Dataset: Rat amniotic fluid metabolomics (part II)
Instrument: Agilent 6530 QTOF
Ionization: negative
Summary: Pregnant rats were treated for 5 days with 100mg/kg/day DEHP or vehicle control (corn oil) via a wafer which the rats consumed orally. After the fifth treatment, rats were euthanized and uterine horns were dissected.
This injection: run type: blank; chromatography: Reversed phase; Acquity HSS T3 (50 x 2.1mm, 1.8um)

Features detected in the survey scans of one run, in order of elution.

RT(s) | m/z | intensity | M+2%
307 | 232.916 | 1.5e3 | -
308 | 164.928 | 3.8e3 | -
309 | 146.982 | 1.9e3 | -
310 | 248.961 | 1.6e3 | -
310 | 157.011 | 2.9e3 | -
310 | 178.977 | 1.8e3 | -
311 | 145.061 | 1.8e3 | -
312 | 321.062 | 5.1e3 | 36
312 | 393.062 | 3.2e3 | -
312 | 527.214 | 2.8e3 | -
312 | 332.094 | 2.6e3 | -
312 | 299.080 | 2.1e3 | -
312 | 89.025 | 2.0e3 | -
312 | 399.078 | 2.9e3 | -
312 | 549.198 | 1.9e3 | -
312 | 461.049 | 1.7e3 | -
313 | 261.103 | 4.0e3 | -
314 | 423.132 | 1.5e3 | -
315 | 522.281 | 5.3e3 | 35
315 | 554.292 | 4.0e3 | -
315 | 544.263 | 1.7e3 | -
315 | 249.051 | 5.5e3 | -
316 | 194.996 | 9.6e3 | 36
316 | 212.002 | 1.5e3 | -
316 | 273.012 | 3.9e3 | -
317 | 266.995 | 7.1e3 | -
317 | 334.983 | 2.6e3 | -
317 | 359.036 | 2.5e3 | -
319 | 409.004 | 2.8e3 | -
320 | 244.966 | 8.5e3 | 41
321 | 607.000 | 4.0e3 | 21
321 | 464.991 | 4.0e3 | -
321 | 162.838 | 2.2e3 | -
321 | 600.981 | 2.2e3 | -
321 | 160.842 | 2.0e3 | -
321 | 454.962 | 1.7e3 | -
321 | 316.965 | 9.8e3 | 8
321 | 458.974 | 4.3e3 | 17
321 | 526.959 | 2.3e3 | -
322 | 306.937 | 1.8e3 | -
322 | 322.982 | 4.2e3 | -
322 | 384.952 | 3.8e3 | -
322 | 107.050 | 1.5e3 | -
323 | 299.021 | 1.6e3 | -
328 | 144.012 | 2.1e3 | -
329 | 199.058 | 2.6e3 | -
330 | 422.975 | 5.3e3 | -
334 | 306.936 | 1.6e3 | -
334 | 826.454 | 1.4e3 | -
337 | 151.040 | 2.7e3 | -
343 | 159.066 | 1.8e3 | -
349 | 771.378 | 3.1e3 | 12
350 | 304.914 | 1.5e3 | -
351 | 375.130 | 2.2e3 | -
353 | 558.728 | 3.1e3 | -
353 | 599.316 | 1.6e3 | -
356 | 245.048 | 6.4e3 | 10
356 | 290.060 | 2.2e3 | -
357 | 241.119 | 3.9e3 | -
364 | 217.018 | 2.4e3 | -
364 | 243.171 | 3.3e3 | -
364 | 747.883 | 1.6e3 | -
365 | 753.394 | 1.5e3 | -
367 | 199.058 | 2.6e3 | -
367 | 195.076 | 2.3e3 | -
367 | 215.003 | 1.1e4 | -
368 | 189.026 | 1.7e3 | -
370 | 405.178 | 4.7e3 | -
370 | 261.124 | 1.7e3 | -
373 | 262.032 | 1.9e3 | -
374 | 242.944 | 5.6e3 | -
375 | 241.118 | 3.6e3 | -
377 | 430.984 | 3.9e3 | -
378 | 432.981 | 5.3e3 | 52
378 | 443.012 | 1.7e3 | -
380 | 199.058 | 3.1e3 | -
380 | 397.105 | 2.2e3 | -
382 | 429.116 | 2.6e3 | -
382 | 189.028 | 1.6e3 | -
383 | 576.276 | 2.6e3 | -
383 | 566.247 | 1.5e3 | 33
383 | 248.961 | 1.8e3 | -
385 | 178.975 | 1.6e3 | -
386 | 663.309 | 2.8e3 | -
386 | 653.281 | 1.6e3 | 44
389 | 215.008 | 3.1e3 | -
390 | 254.055 | 1.5e3 | -
390 | 130.963 | 1.4e3 | -
394 | 734.344 | 3.5e3 | 14
394 | 688.337 | 1.9e3 | -
394 | 724.315 | 2.5e3 | 36
395 | 226.018 | 6.0e3 | -
396 | 381.109 | 1.8e3 | 55
396 | 413.122 | 3.9e3 | -
396 | 381.112 | 2.1e3 | 49
397 | 823.371 | 2.7e3 | -
397 | 791.362 | 2.7e3 | 56
397 | 157.012 | 2.6e3 | -
397 | 256.954 | 1.5e3 | -
397 | 243.171 | 7.4e3 | -
397 | 311.158 | 1.9e3 | -
398 | 762.318 | 4.0e3 | 14
398 | 146.982 | 1.7e3 | -
398 | 89.025 | 2.0e3 | -
399 | 241.119 | 4.6e3 | -
400 | 283.083 | 7.0e3 | -
406 | 729.390 | 3.4e3 | -
406 | 232.916 | 1.5e3 | -
407 | 172.097 | 1.8e3 | -
410 | 174.055 | 7.1e3 | -
410 | 175.055 | 1.9e3 | -
413 | 207.013 | 6.1e3 | -
413 | 166.924 | 1.6e3 | -
418 | 232.916 | 1.5e3 | -
419 | 201.005 | 3.8e3 | -
420 | 138.019 | 2.0e3 | -
421 | 243.135 | 2.2e3 | -
423 | 211.061 | 3.7e3 | -
423 | 443.109 | 1.6e3 | -
426 | 232.995 | 7.1e3 | 10
427 | 310.931 | 2.1e3 | -
428 | 172.097 | 3.0e3 | -
429 | 232.917 | 1.7e3 | -
431 | 217.018 | 9.0e3 | -
434 | 248.961 | 1.9e3 | -
435 | 164.927 | 4.5e3 | -
437 | 242.993 | 4.4e3 | -
439 | 232.915 | 1.8e3 | -
440 | 201.009 | 1.5e3 | -
442 | 280.993 | 2.9e3 | -
442 | 282.991 | 2.7e3 | -
443 | 262.025 | 2.0e3 | -
444 | 272.054 | 4.7e3 | -
444 | 195.066 | 3.2e3 | -
444 | 435.103 | 1.4e3 | -
445 | 413.122 | 7.0e3 | -
445 | 403.092 | 1.8e3 | 48
445 | 429.087 | 1.8e3 | -
446 | 151.040 | 6.3e3 | -
447 | 164.035 | 2.2e3 | -
447 | 233.011 | 1.9e3 | -
448 | 165.032 | 7.1e3 | -
449 | 140.986 | 4.5e3 | -
451 | 229.017 | 6.4e3 | -
457 | 304.914 | 2.0e3 | -
457 | 178.976 | 1.9e3 | -
457 | 181.017 | 1.8e3 | -
458 | 248.969 | 1.8e3 | -
459 | 144.045 | 4.6e3 | -
460 | 374.221 | 5.0e3 | -
460 | 376.219 | 1.9e3 | -
461 | 209.049 | 2.4e3 | -
462 | 206.082 | 2.8e3 | -
462 | 186.113 | 1.9e3 | -
464 | 583.273 | 5.0e3 | -
465 | 211.061 | 1.6e3 | -
465 | 102.957 | 2.8e3 | -
465 | 666.358 | 1.9e3 | 26
467 | 165.065 | 1.6e3 | -
471 | 383.192 | 1.8e3 | -
471 | 248.961 | 1.7e3 | -
471 | 201.022 | 1.4e3 | -
472 | 134.865 | 2.0e3 | -
473 | 180.973 | 3.5e3 | -
476 | 277.155 | 8.7e3 | -
476 | 345.150 | 3.2e3 | -
476 | 245.093 | 2.3e3 | -
477 | 167.034 | 2.4e3 | -
478 | 442.087 | 1.4e3 | -
479 | 119.037 | 5.2e3 | -
479 | 283.028 | 3.0e3 | -
483 | 232.916 | 1.6e3 | -
485 | 255.134 | 2.3e3 | -
487 | 194.983 | 7.3e3 | -
488 | 196.981 | 2.8e3 | -
490 | 266.982 | 2.6e3 | -
490 | 256.955 | 1.5e3 | -
491 | 245.048 | 1.9e3 | -
492 | 201.112 | 2.1e3 | -
492 | 273.000 | 2.1e3 | -
492 | 206.015 | 1.7e3 | -
493 | 202.108 | 2.3e3 | -
494 | 93.035 | 1.6e3 | -
495 | 443.127 | 2.0e3 | -
495 | 341.074 | 3.3e3 | -
495 | 195.061 | 1.6e3 | -
496 | 173.082 | 8.1e3 | -
496 | 195.064 | 1.6e3 | -
499 | 249.037 | 1.6e3 | -
500 | 576.753 | 4.0e3 | -
500 | 229.017 | 2.6e3 | -
500 | 350.151 | 1.7e3 | -
500 | 584.737 | 1.7e3 | -
501 | 558.766 | 4.2e3 | -
502 | 157.012 | 2.0e3 | -
502 | 171.066 | 1.9e3 | -
503 | 310.030 | 1.5e3 | -
504 | 174.056 | 6.3e3 | -
504 | 201.022 | 1.1e4 | 6
504 | 130.066 | 2.3e3 | -
